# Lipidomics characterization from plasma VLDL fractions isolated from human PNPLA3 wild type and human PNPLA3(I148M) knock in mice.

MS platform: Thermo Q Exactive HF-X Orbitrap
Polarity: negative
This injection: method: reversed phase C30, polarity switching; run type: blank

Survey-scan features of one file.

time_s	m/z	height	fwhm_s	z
1346	775.792	7.7e5	172	-
1346	747.761	7.2e5	174	1
1346	702.589	3.1e5	113	-
1348	663.667	1.5e6	149	-
1348	707.694	1.2e6	165	1
1348	891.875	4.4e5	111	-
1349	649.652	1.7e6	130	-
1349	677.683	1.3e6	136	-
1349	851.845	4.3e5	98	1
1349	705.714	9.8e5	177	-
1349	776.796	5.1e5	85	-
1350	1128.009	3.3e5	169	1
1351	248.985	2.0e6	315	-
1351	248.898	1.0e6	7	-
1351	747.682	3.4e5	12	-
1353	717.751	3.0e5	175	-
1354	280.940	3.2e6	337	-
1355	249.048	1.0e6	8	-
1356	763.755	6.0e5	130	-
1356	1069.943	5.4e5	200	-
1360	357.103	1.7e7	406	-
1360	243.110	3.7e6	398	-
1360	372.114	3.7e5	107	-
1360	849.829	3.0e5	10	-
1361	286.066	1.3e6	453	-
1361	701.585	5.8e5	227	-
1361	804.828	5.0e5	104	-
1361	1070.946	5.0e5	123	-
1362	752.722	8.4e5	281	-
1362	879.877	4.6e5	153	-
1362	358.107	2.1e6	371	-
1362	789.808	9.5e5	118	-
1362	248.941	5.2e5	140	-
1362	1041.912	3.4e5	91	-
1363	729.617	2.9e6	275	-
1363	678.686	6.5e5	144	-
1364	383.080	1.3e6	338	-
1366	249.045	1.2e6	12	-
1367	230.986	6.6e5	735	-
1367	736.729	4.8e5	140	-
